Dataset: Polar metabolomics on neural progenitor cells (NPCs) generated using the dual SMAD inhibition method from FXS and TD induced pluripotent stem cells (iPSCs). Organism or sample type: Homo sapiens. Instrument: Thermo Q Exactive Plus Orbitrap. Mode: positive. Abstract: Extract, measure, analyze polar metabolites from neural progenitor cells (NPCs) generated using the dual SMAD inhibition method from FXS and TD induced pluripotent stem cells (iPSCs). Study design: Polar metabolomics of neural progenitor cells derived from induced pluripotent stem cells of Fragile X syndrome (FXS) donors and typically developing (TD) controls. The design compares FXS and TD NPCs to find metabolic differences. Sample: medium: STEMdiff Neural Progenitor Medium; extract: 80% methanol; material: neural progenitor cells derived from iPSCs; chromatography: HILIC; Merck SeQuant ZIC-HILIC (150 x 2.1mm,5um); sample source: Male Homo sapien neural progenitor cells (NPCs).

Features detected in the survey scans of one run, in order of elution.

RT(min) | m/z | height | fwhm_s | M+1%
5.85 | 116.071 | 6.5e5 | 21 | -
5.85 | 176.038 | 6.3e5 | 16 | -
5.85 | 194.118 | 2.2e5 | 131 | -
5.85 | 171.076 | 2.0e5 | 13 | -
5.85 | 234.144 | 1.1e5 | 7 | -
5.85 | 318.079 | 5.7e4 | 21 | -
5.87 | 85.077 | 3.4e5 | 48 | -
5.87 | 521.170 | 3.1e5 | 13 | -
5.87 | 472.176 | 2.6e5 | 16 | -
5.87 | 149.082 | 2.3e5 | 64 | -
5.87 | 169.134 | 2.2e5 | 19 | -
5.87 | 163.098 | 2.1e5 | 56 | -
5.87 | 154.097 | 1.8e5 | 107 | -
5.87 | 270.315 | 1.7e5 | 44 | -
5.87 | 781.249 | 1.4e5 | 7 | -
5.87 | 284.207 | 1.4e5 | 7 | -
5.87 | 137.071 | 1.3e5 | 43 | -
5.87 | 164.082 | 1.2e5 | 53 | -
5.87 | 141.066 | 1.2e5 | 50 | -
5.87 | 165.077 | 1.1e5 | 48 | -
5.87 | 223.154 | 9.8e4 | 14 | -
5.87 | 193.134 | 9.0e4 | 43 | -
5.87 | 214.253 | 8.9e4 | 40 | -
5.87 | 99.075 | 7.4e4 | 7 | -
5.87 | 156.042 | 7.4e4 | 7 | -
5.87 | 178.097 | 7.0e4 | 44 | -
5.87 | 168.113 | 6.6e4 | 44 | -
5.87 | 169.097 | 6.5e4 | 33 | -
5.89 | 299.043 | 1.8e5 | 17 | -
5.89 | 120.081 | 1.5e5 | 73 | -
5.89 | 354.079 | 1.5e5 | 17 | -
5.89 | 301.171 | 1.5e5 | 16 | -
5.89 | 349.697 | 9.4e4 | 13 | -
5.89 | 147.076 | 9.0e4 | 44 | -
5.89 | 146.060 | 8.5e4 | 14 | -
5.89 | 761.588 | 8.5e4 | 17 | -
5.89 | 101.060 | 8.3e4 | 9 | -
5.89 | 180.102 | 7.5e4 | 46 | -
5.89 | 152.071 | 6.3e4 | 41 | -
5.89 | 180.138 | 5.9e4 | 44 | -
5.89 | 121.040 | 5.8e4 | 14 | -
5.89 | 324.096 | 4.6e4 | 9 | -
5.89 | 143.154 | 4.4e4 | 44 | -
5.92 | 106.050 | 4.4e5 | 13 | -
5.92 | 211.069 | 3.4e5 | 11 | -
5.92 | 601.334 | 3.0e5 | 26 | 40
5.92 | 311.164 | 1.8e5 | 104 | -
5.92 | 129.139 | 1.5e5 | 37 | -
5.92 | 149.074 | 1.2e5 | 14 | -
5.92 | 298.347 | 1.1e5 | 66 | -
5.92 | 159.157 | 9.2e4 | 48 | -
5.92 | 85.040 | 8.3e4 | 53 | -
5.92 | 278.211 | 6.9e4 | 40 | -
5.92 | 153.066 | 6.6e4 | 21 | -
5.92 | 201.123 | 6.5e4 | 10 | -
5.94 | 127.087 | 4.3e5 | 118 | -
5.94 | 215.154 | 3.6e5 | 16 | -
5.94 | 138.103 | 1.2e5 | 48 | -
5.94 | 141.102 | 9.5e4 | 43 | -
5.94 | 206.129 | 8.4e4 | 43 | -
5.94 | 185.128 | 7.3e4 | 11 | -
5.94 | 190.083 | 6.5e4 | 9 | -
5.94 | 154.086 | 5.8e4 | 41 | -
5.94 | 236.073 | 5.3e4 | 39 | -
5.96 | 138.066 | 2.2e5 | 57 | -
5.96 | 161.096 | 1.6e5 | 51 | -
5.96 | 482.192 | 1.6e5 | 13 | -
5.96 | 258.108 | 1.1e5 | 13 | -
5.96 | 155.118 | 1.1e5 | 46 | -
5.96 | 323.062 | 8.5e4 | 27 | -
5.96 | 105.045 | 8.4e4 | 39 | -
5.96 | 301.068 | 6.7e4 | 17 | -
5.96 | 383.217 | 6.2e4 | 34 | -
5.96 | 83.086 | 5.7e4 | 40 | -
5.96 | 187.098 | 5.6e4 | 14 | -
5.96 | 112.112 | 5.4e4 | 11 | -
5.96 | 150.091 | 5.3e4 | 43 | -
5.99 | 204.087 | 3.8e5 | 36 | -
5.99 | 192.024 | 3.1e5 | 14 | -
5.99 | 222.097 | 1.5e5 | 20 | -
5.99 | 118.065 | 1.2e5 | 37 | -
5.99 | 172.169 | 8.7e4 | 50 | -
5.99 | 188.055 | 8.2e4 | 10 | -
5.99 | 471.206 | 7.3e4 | 19 | -
5.99 | 430.110 | 6.4e4 | 7 | -
5.99 | 165.091 | 4.9e4 | 17 | -
6.01 | 244.093 | 4.7e5 | 14 | 12
6.01 | 266.074 | 2.1e5 | 13 | -
6.01 | 205.082 | 2.1e5 | 19 | -
6.01 | 227.064 | 2.0e5 | 10 | -
6.01 | 504.173 | 6.5e4 | 6 | -
6.01 | 251.070 | 6.0e4 | 23 | -
6.04 | 514.249 | 4.6e5 | 47 | 61
6.04 | 123.067 | 1.6e5 | 54 | -
6.04 | 159.100 | 6.6e4 | 29 | -
6.04 | 113.091 | 6.5e4 | 31 | -
6.04 | 160.097 | 6.4e4 | 39 | -
6.04 | 144.077 | 6.2e4 | 34 | -
6.04 | 267.155 | 6.1e4 | 11 | -
6.04 | 173.165 | 5.6e4 | 33 | -
